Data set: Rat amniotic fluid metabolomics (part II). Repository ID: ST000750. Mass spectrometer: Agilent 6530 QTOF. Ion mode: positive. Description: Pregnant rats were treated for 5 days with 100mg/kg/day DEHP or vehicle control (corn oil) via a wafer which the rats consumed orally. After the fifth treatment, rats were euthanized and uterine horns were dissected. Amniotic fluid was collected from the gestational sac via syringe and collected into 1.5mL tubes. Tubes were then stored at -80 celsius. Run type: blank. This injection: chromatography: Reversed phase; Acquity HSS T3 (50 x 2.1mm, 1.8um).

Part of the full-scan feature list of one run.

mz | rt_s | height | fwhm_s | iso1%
419.785 | 1528 | 7.2e3 | 7 | 70
804.604 | 1528 | 6.1e3 | 5 | -
862.604 | 1528 | 4.0e3 | 9 | 55
188.978 | 1528 | 3.9e3 | 11 | -
844.614 | 1529 | 1.9e4 | 5 | 55
174.957 | 1529 | 5.3e3 | 13 | -
408.764 | 1529 | 4.6e3 | 6 | 54
405.786 | 1530 | 5.9e3 | 7 | -
430.794 | 1530 | 5.4e3 | 7 | 49
176.953 | 1530 | 3.6e3 | 12 | -
778.573 | 1530 | 7.3e3 | 6 | 57
663.492 | 1530 | 4.0e3 | 4 | 47
427.774 | 1531 | 5.7e3 | 5 | 53
826.592 | 1531 | 3.9e3 | 25 | 74
815.595 | 1532 | 7.0e3 | 7 | 86
880.569 | 1532 | 7.0e3 | 8 | 61
754.572 | 1532 | 4.6e3 | 5 | 49
821.089 | 1532 | 4.5e3 | 12 | 65
818.097 | 1532 | 4.3e3 | 13 | -
824.092 | 1532 | 4.0e3 | 8 | 81
427.277 | 1532 | 5.8e3 | 5 | -
820.090 | 1532 | 5.2e3 | 6 | -
813.097 | 1532 | 4.2e3 | 7 | 83
868.593 | 1532 | 4.0e3 | 9 | -
810.105 | 1533 | 1.4e4 | 5 | -
869.601 | 1533 | 8.3e3 | 11 | -
804.620 | 1534 | 1.5e4 | 4 | 96
812.092 | 1534 | 1.1e4 | 7 | -
421.289 | 1534 | 1.1e4 | 10 | 63
422.288 | 1534 | 6.5e3 | 11 | 54
840.102 | 1534 | 4.3e3 | 6 | 69
815.094 | 1534 | 5.6e3 | 7 | -
840.092 | 1535 | 4.1e3 | 7 | 72
746.573 | 1535 | 6.2e3 | 6 | 45
506.361 | 1536 | 2.1e4 | 7 | 30
811.099 | 1536 | 1.4e4 | 8 | -
339.184 | 1536 | 1.0e4 | 7 | 21
405.791 | 1536 | 8.3e3 | 7 | 57
799.600 | 1536 | 6.4e3 | 7 | 96
817.078 | 1536 | 6.2e3 | 6 | -
890.545 | 1536 | 3.7e3 | 10 | -
772.621 | 1537 | 1.8e4 | 6 | 59
872.571 | 1537 | 1.1e4 | 7 | 55
832.596 | 1537 | 1.1e4 | 5 | 89
841.592 | 1537 | 6.3e3 | 7 | -
415.782 | 1537 | 3.9e3 | 8 | -
860.612 | 1538 | 2.5e4 | 6 | 56
438.793 | 1538 | 1.3e4 | 6 | 59
842.082 | 1538 | 5.9e3 | 6 | 41
878.583 | 1538 | 4.2e3 | 17 | 63
818.124 | 1539 | 5.8e3 | 6 | -
819.112 | 1539 | 2.5e4 | 5 | 55
822.114 | 1539 | 5.7e3 | 8 | -
844.118 | 1539 | 3.8e3 | 4 | 84
822.122 | 1540 | 6.0e3 | 5 | -
853.104 | 1540 | 4.2e3 | 6 | 117
823.118 | 1540 | 5.2e3 | 9 | -
434.297 | 1541 | 1.8e4 | 6 | 53
836.115 | 1541 | 4.5e3 | 5 | 63
822.630 | 1541 | 2.1e4 | 10 | 57
895.617 | 1541 | 1.2e4 | 7 | 56
435.297 | 1541 | 1.1e4 | 7 | 45
864.629 | 1541 | 5.2e3 | 5 | 110
840.120 | 1541 | 3.7e3 | 6 | 68
427.306 | 1541 | 3.7e3 | 6 | 55
822.635 | 1542 | 2.0e4 | 6 | 58
430.796 | 1542 | 9.2e3 | 7 | 57
906.588 | 1542 | 5.1e3 | 8 | 78
467.287 | 1542 | 4.1e3 | 8 | 53
891.597 | 1544 | 3.8e3 | 10 | 83
127.956 | 1544 | 6.7e3 | 9 | -
901.634 | 1544 | 4.3e3 | 7 | -
721.560 | 1545 | 5.4e3 | 7 | 95
868.602 | 1545 | 5.2e3 | 6 | -
127.981 | 1545 | 4.4e3 | 9 | -
808.597 | 1545 | 1.1e4 | 15 | 47
848.620 | 1545 | 4.8e3 | 10 | 68
182.974 | 1545 | 3.7e3 | 7 | -
689.510 | 1546 | 1.7e4 | 5 | 51
780.555 | 1546 | 5.2e3 | 18 | -
316.234 | 1546 | 1.5e4 | 6 | 43
677.466 | 1546 | 7.1e3 | 5 | 45
313.274 | 1546 | 4.0e3 | 5 | 25
575.503 | 1547 | 1.8e4 | 5 | 46
610.540 | 1547 | 1.4e4 | 4 | 42
638.570 | 1547 | 1.0e4 | 5 | -
631.469 | 1547 | 5.9e3 | 6 | 44
624.556 | 1547 | 5.3e3 | 5 | 43
649.436 | 1547 | 4.4e3 | 5 | 42
603.496 | 1549 | 4.0e3 | 6 | 40
139.987 | 1549 | 4.0e3 | 210 | -
773.652 | 1550 | 2.5e4 | 9 | 50
813.637 | 1551 | 4.4e3 | 6 | -
435.796 | 1551 | 3.8e3 | 4 | -
406.304 | 1551 | 2.0e4 | 7 | 50
895.597 | 1551 | 4.2e3 | 7 | -
787.643 | 1551 | 3.7e3 | 14 | -
139.986 | 1552 | 3.7e3 | 4 | -
426.793 | 1552 | 2.1e4 | 8 | 52
886.629 | 1552 | 4.9e3 | 7 | 76
904.598 | 1552 | 4.6e3 | 7 | -
860.612 | 1553 | 1.4e4 | 7 | -
809.629 | 1553 | 7.8e3 | 4 | -
878.617 | 1555 | 5.1e3 | 5 | 72
147.955 | 1555 | 4.0e3 | 61 | -
428.297 | 1555 | 5.1e3 | 8 | -
419.310 | 1556 | 2.4e4 | 6 | 51
806.639 | 1556 | 1.1e4 | 6 | -
185.109 | 1556 | 4.0e3 | 17 | -
820.618 | 1557 | 1.9e4 | 6 | -
144.978 | 1557 | 4.4e3 | 67 | -
870.633 | 1557 | 2.1e4 | 6 | 58
603.497 | 1557 | 1.9e4 | 4 | 38
418.797 | 1557 | 4.2e3 | 7 | -
443.803 | 1558 | 5.1e3 | 6 | 27
798.636 | 1559 | 1.0e4 | 8 | -
848.652 | 1559 | 1.5e4 | 8 | 57
619.528 | 1560 | 1.1e4 | 5 | 46
657.487 | 1560 | 7.3e3 | 8 | 49
699.471 | 1560 | 4.4e3 | 5 | 67
816.641 | 1560 | 4.3e3 | 4 | -
650.573 | 1561 | 1.1e4 | 7 | 50
703.485 | 1561 | 1.0e4 | 6 | 54
638.537 | 1561 | 6.1e3 | 4 | -
786.608 | 1561 | 5.3e3 | 14 | -
639.004 | 1561 | 5.3e3 | 4 | 71
675.452 | 1561 | 4.9e3 | 6 | 49
664.588 | 1561 | 2.2e4 | 7 | -
825.673 | 1561 | 5.8e3 | 5 | 52
693.467 | 1561 | 4.8e3 | 4 | -
758.573 | 1561 | 3.9e3 | 14 | 58
909.722 | 1562 | 9.8e3 | 6 | 62
714.451 | 1562 | 3.8e3 | 7 | -
730.574 | 1562 | 4.1e3 | 6 | 48
811.638 | 1564 | 4.2e3 | 5 | -
832.659 | 1564 | 2.4e4 | 5 | 63
127.957 | 1565 | 9.0e3 | 6 | -
824.640 | 1565 | 9.3e3 | 10 | 51
770.602 | 1565 | 6.6e3 | 6 | 53
780.567 | 1565 | 5.3e3 | 10 | -
772.617 | 1565 | 4.5e3 | 9 | 50
879.617 | 1565 | 3.6e3 | 6 | 75
846.632 | 1566 | 8.2e3 | 8 | 75
794.604 | 1566 | 7.4e3 | 7 | 74
429.300 | 1566 | 4.2e3 | 6 | 28
818.632 | 1566 | 3.8e3 | 4 | 87
428.297 | 1566 | 6.9e3 | 7 | 60
188.977 | 1566 | 4.6e3 | 222 | -
883.619 | 1566 | 4.1e3 | 8 | 75
794.599 | 1567 | 7.9e3 | 6 | -
810.620 | 1567 | 6.4e3 | 12 | -
605.474 | 1568 | 3.8e3 | 8 | 42
665.518 | 1568 | 9.2e3 | 6 | 48
809.639 | 1568 | 7.6e3 | 6 | -
691.527 | 1569 | 2.3e4 | 11 | 47
127.963 | 1569 | 9.2e3 | 4 | -
413.304 | 1569 | 4.9e3 | 7 | -
185.109 | 1570 | 4.6e3 | 21 | -
903.739 | 1571 | 1.8e4 | 24 | 61
905.754 | 1572 | 2.3e4 | 25 | 57
127.957 | 1572 | 9.6e3 | 2 | -
671.573 | 1573 | 6.8e3 | 9 | -
885.667 | 1573 | 3.7e3 | 14 | -
825.668 | 1573 | 3.6e3 | 5 | -
337.107 | 1575 | 5.2e3 | 32 | 29
935.731 | 1575 | 1.3e4 | 6 | 64
127.964 | 1575 | 9.0e3 | 11 | -
304.239 | 1576 | 5.4e3 | 5 | -
614.570 | 1577 | 5.7e3 | 5 | 46
814.680 | 1577 | 5.5e3 | 7 | -
182.971 | 1577 | 4.0e3 | 50 | -
832.659 | 1577 | 9.0e3 | 5 | 69
127.957 | 1577 | 8.7e3 | 6 | -
551.502 | 1577 | 6.6e3 | 5 | -
836.660 | 1578 | 8.6e3 | 6 | -
796.617 | 1579 | 1.3e4 | 7 | 58
774.634 | 1579 | 4.2e3 | 9 | 67
862.622 | 1580 | 5.5e3 | 14 | 64
846.632 | 1580 | 1.5e4 | 7 | 57
141.962 | 1580 | 8.4e3 | 78 | -
806.627 | 1580 | 6.6e3 | 7 | 83
877.632 | 1580 | 5.0e3 | 5 | 58
825.644 | 1580 | 4.6e3 | 10 | 51
882.588 | 1580 | 3.6e3 | 6 | 79
877.639 | 1581 | 4.9e3 | 6 | -
867.609 | 1581 | 4.9e3 | 7 | 77
442.810 | 1581 | 5.7e3 | 8 | 51
455.287 | 1581 | 5.5e3 | 8 | 26
780.567 | 1581 | 4.9e3 | 7 | -
422.298 | 1581 | 4.6e3 | 8 | 63
642.575 | 1582 | 1.5e4 | 5 | 43
844.618 | 1582 | 5.0e3 | 7 | 73
667.526 | 1583 | 1.5e4 | 7 | 45
819.646 | 1586 | 1.0e4 | 6 | 105
908.603 | 1587 | 6.9e3 | 9 | 80
435.305 | 1587 | 1.9e4 | 7 | 56
841.637 | 1587 | 5.6e3 | 6 | 70
436.303 | 1588 | 1.1e4 | 7 | 45
866.645 | 1588 | 7.3e3 | 6 | 100
851.640 | 1588 | 3.9e3 | 5 | 59
897.633 | 1588 | 1.4e4 | 7 | 60
468.294 | 1588 | 6.5e3 | 9 | 60
887.611 | 1588 | 4.4e3 | 8 | -
894.624 | 1589 | 4.4e3 | 11 | 86
888.621 | 1590 | 3.7e3 | 11 | -
127.982 | 1590 | 5.4e3 | 6 | -
893.621 | 1590 | 5.2e3 | 9 | -
870.631 | 1591 | 9.4e3 | 6 | 64
668.591 | 1592 | 2.5e4 | 5 | 51
723.577 | 1593 | 5.7e3 | 6 | 97
626.572 | 1593 | 8.9e3 | 7 | 47
612.556 | 1594 | 1.7e4 | 6 | 44
679.482 | 1594 | 1.0e4 | 6 | 45
633.486 | 1594 | 6.4e3 | 8 | 51
651.450 | 1594 | 4.5e3 | 6 | -
339.289 | 1594 | 3.9e3 | 6 | 32
690.455 | 1594 | 3.9e3 | 7 | 55
675.471 | 1594 | 3.7e3 | 6 | -
185.110 | 1594 | 3.7e3 | 9 | -
317.243 | 1594 | 2.4e4 | 6 | 43
313.273 | 1594 | 4.8e3 | 6 | 24
614.521 | 1594 | 4.6e3 | 4 | -
669.455 | 1594 | 4.3e3 | 4 | 58
615.003 | 1594 | 3.6e3 | 5 | 75
640.588 | 1595 | 1.8e4 | 7 | 47
144.981 | 1595 | 4.1e3 | 6 | -
185.112 | 1597 | 4.5e3 | 4 | -
655.526 | 1597 | 3.6e3 | 8 | 48
905.753 | 1598 | 1.4e4 | 11 | 59
127.964 | 1598 | 8.7e3 | 10 | -
667.527 | 1599 | 1.5e4 | 11 | -
903.736 | 1599 | 8.6e3 | 9 | 68
127.957 | 1599 | 8.1e3 | 9 | -
431.804 | 1599 | 5.8e3 | 8 | 59
721.574 | 1600 | 5.3e3 | 7 | 62
816.658 | 1600 | 4.0e3 | 5 | -
846.634 | 1601 | 2.7e4 | 6 | 56
896.639 | 1601 | 5.1e3 | 10 | -
824.656 | 1601 | 1.0e4 | 12 | 63
838.645 | 1602 | 1.2e4 | 9 | 45
897.638 | 1603 | 7.7e3 | 9 | 68
887.615 | 1603 | 3.5e3 | 9 | 85
435.305 | 1603 | 1.1e4 | 8 | 51
832.649 | 1603 | 8.7e3 | 6 | 98
903.679 | 1603 | 6.4e3 | 2 | 58
893.624 | 1603 | 6.3e3 | 8 | 70
908.610 | 1603 | 4.4e3 | 7 | 84
427.815 | 1603 | 3.8e3 | 9 | -
436.304 | 1604 | 6.0e3 | 7 | 48
823.660 | 1606 | 1.0e4 | 7 | -
420.317 | 1606 | 4.0e3 | 9 | 22
822.634 | 1606 | 5.2e3 | 9 | -
185.109 | 1607 | 4.1e3 | 11 | -
905.754 | 1608 | 1.2e4 | 36 | 54
552.432 | 1608 | 4.5e3 | 18 | 54
745.574 | 1608 | 3.6e3 | 10 | 56
872.650 | 1608 | 1.8e4 | 8 | 57
444.811 | 1609 | 6.5e3 | 10 | 54
695.489 | 1611 | 3.6e3 | 4 | -
850.670 | 1611 | 2.1e4 | 8 | 64
705.499 | 1611 | 7.9e3 | 7 | 43
339.289 | 1611 | 6.0e3 | 7 | 23
638.572 | 1612 | 1.6e4 | 7 | 46
763.176 | 1612 | 4.6e3 | 7 | 75
182.973 | 1612 | 3.5e3 | 12 | -
603.535 | 1612 | 2.3e4 | 6 | 41
330.250 | 1612 | 2.0e4 | 8 | 44
666.603 | 1612 | 1.8e4 | 9 | -
652.588 | 1612 | 9.0e3 | 9 | 47
659.503 | 1613 | 5.8e3 | 16 | -
874.660 | 1613 | 5.1e3 | 11 | 44
827.698 | 1613 | 1.4e4 | 6 | 52
667.545 | 1614 | 2.0e4 | 5 | 46
693.542 | 1614 | 1.2e4 | 8 | 52
849.675 | 1614 | 6.0e3 | 11 | -
433.325 | 1614 | 6.3e3 | 9 | 57
158.997 | 1615 | 3.6e3 | 56 | -
605.516 | 1618 | 4.9e3 | 6 | 36
272.946 | 1618 | 3.6e3 | 14 | -
420.319 | 1620 | 1.7e4 | 11 | 51
801.684 | 1620 | 1.8e4 | 10 | 53
823.666 | 1620 | 1.7e4 | 7 | 51
837.678 | 1621 | 4.1e3 | 7 | 56
127.964 | 1621 | 8.6e3 | 7 | -
427.325 | 1621 | 4.0e3 | 9 | 56
815.698 | 1621 | 4.0e3 | 9 | 58
667.604 | 1621 | 3.9e3 | 5 | 42
715.549 | 1622 | 5.1e3 | 8 | 49
632.531 | 1622 | 4.3e3 | 7 | -
725.549 | 1622 | 4.3e3 | 33 | -
656.596 | 1623 | 1.4e4 | 7 | 52
631.528 | 1624 | 1.1e4 | 7 | -
182.973 | 1624 | 3.9e3 | 15 | -
147.952 | 1625 | 3.5e3 | 12 | -
127.980 | 1625 | 6.4e3 | 15 | -
185.111 | 1626 | 4.9e3 | 42 | -
144.978 | 1627 | 4.9e3 | 41 | -
693.543 | 1629 | 3.9e3 | 10 | -
127.956 | 1630 | 9.4e3 | 18 | -
834.677 | 1631 | 6.8e3 | 7 | 75
751.566 | 1632 | 5.6e3 | 33 | -
457.819 | 1633 | 9.9e3 | 10 | 63
898.668 | 1634 | 7.9e3 | 9 | 59
876.684 | 1634 | 8.9e3 | 10 | -
272.948 | 1635 | 4.5e3 | 40 | -
631.528 | 1637 | 2.2e4 | 7 | 41
185.108 | 1638 | 4.0e3 | 4 | -
727.564 | 1639 | 2.4e4 | 16 | 52
644.593 | 1640 | 1.3e4 | 8 | 49
672.577 | 1641 | 6.2e3 | 20 | -
127.980 | 1642 | 6.0e3 | 4 | -
852.695 | 1642 | 3.7e3 | 16 | 54
671.572 | 1643 | 1.2e4 | 20 | -
573.428 | 1643 | 9.9e3 | 8 | 39
167.062 | 1643 | 5.7e3 | 5 | -
144.977 | 1643 | 4.0e3 | 15 | -
127.964 | 1646 | 8.4e3 | 4 | -
127.956 | 1647 | 9.1e3 | 21 | -
127.979 | 1647 | 6.0e3 | 6 | -
633.507 | 1648 | 9.7e3 | 9 | 43
167.063 | 1649 | 6.0e3 | 2 | -
671.604 | 1651 | 2.3e4 | 7 | -
147.956 | 1651 | 3.7e3 | 18 | -
672.599 | 1652 | 7.3e3 | 8 | -
185.111 | 1654 | 4.5e3 | 19 | -
727.564 | 1655 | 1.4e4 | 10 | -
167.068 | 1655 | 5.6e3 | 5 | -
182.973 | 1656 | 3.8e3 | 21 | -
901.725 | 1657 | 9.5e3 | 59 | -
728.568 | 1657 | 7.8e3 | 10 | 30
903.736 | 1657 | 7.5e3 | 118 | -
167.064 | 1657 | 6.3e3 | 15 | -
657.545 | 1657 | 4.4e3 | 10 | -
672.582 | 1657 | 4.3e3 | 11 | -
144.979 | 1658 | 4.2e3 | 14 | -
683.522 | 1659 | 4.3e3 | 8 | 53
902.727 | 1660 | 6.2e3 | 70 | -
743.559 | 1662 | 5.7e3 | 20 | 55
185.109 | 1662 | 4.3e3 | 11 | -
957.720 | 1663 | 3.8e3 | 38 | -
427.327 | 1666 | 2.1e4 | 11 | 50
815.700 | 1666 | 1.8e4 | 10 | 54
837.680 | 1667 | 1.5e4 | 7 | 55
144.980 | 1670 | 4.0e3 | 3 | -
648.630 | 1672 | 4.4e3 | 8 | 53
167.064 | 1676 | 5.7e3 | 7 | -
908.767 | 1680 | 3.7e3 | 116 | -
185.111 | 1682 | 4.6e3 | 21 | -
628.600 | 1682 | 9.1e3 | 7 | 52
629.601 | 1683 | 4.0e3 | 8 | 30
144.978 | 1684 | 4.0e3 | 30 | -
684.626 | 1685 | 6.1e3 | 8 | 59
167.064 | 1685 | 5.9e3 | 10 | -
182.973 | 1685 | 3.9e3 | 29 | -
182.971 | 1686 | 3.6e3 | 4 | -
272.947 | 1686 | 3.7e3 | 71 | -
331.258 | 1687 | 8.4e3 | 10 | -
837.660 | 1688 | 6.4e3 | 16 | 61
717.564 | 1688 | 4.0e3 | 10 | 52
331.760 | 1689 | 3.7e3 | 10 | -
167.063 | 1692 | 5.6e3 | 6 | -
658.611 | 1692 | 8.2e3 | 9 | -
659.599 | 1692 | 4.8e3 | 7 | -
852.690 | 1695 | 4.8e3 | 13 | -
127.957 | 1696 | 8.7e3 | 22 | -
167.067 | 1697 | 5.8e3 | 6 | -
445.819 | 1697 | 4.7e3 | 10 | 61
654.615 | 1698 | 6.3e3 | 8 | 56
182.973 | 1700 | 3.8e3 | 10 | -
829.717 | 1701 | 3.6e3 | 17 | 57
127.956 | 1702 | 8.7e3 | 38 | -
900.684 | 1706 | 7.1e3 | 12 | -
901.706 | 1707 | 6.1e3 | 13 | -
458.827 | 1707 | 1.0e4 | 13 | 68
659.524 | 1708 | 4.8e3 | 13 | 51
671.565 | 1709 | 1.7e4 | 13 | 48
933.720 | 1709 | 3.6e3 | 23 | 67
673.575 | 1712 | 8.0e3 | 12 | 43
182.973 | 1715 | 3.8e3 | 17 | -
127.980 | 1715 | 6.4e3 | 21 | -
693.558 | 1718 | 9.1e3 | 56 | 53
685.539 | 1718 | 3.7e3 | 12 | 56
855.730 | 1722 | 5.0e3 | 74 | -
185.112 | 1723 | 4.7e3 | 41 | -
854.727 | 1724 | 1.2e4 | 72 | -
727.563 | 1724 | 4.6e3 | 13 | -
743.559 | 1725 | 4.9e3 | 11 | -
144.979 | 1725 | 3.9e3 | 28 | -
863.672 | 1730 | 4.0e3 | 32 | -
127.981 | 1731 | 6.0e3 | 11 | -
672.603 | 1731 | 5.6e3 | 12 | 47
127.965 | 1733 | 8.8e3 | 5 | -
185.111 | 1734 | 4.7e3 | 20 | -
720.578 | 1738 | 3.7e3 | 68 | 49
853.725 | 1739 | 1.9e4 | 77 | -
127.966 | 1740 | 7.7e3 | 9 | -
127.956 | 1744 | 8.1e3 | 18 | -
182.973 | 1745 | 3.5e3 | 19 | -
127.980 | 1747 | 5.9e3 | 15 | -
685.539 | 1748 | 6.5e3 | 10 | -
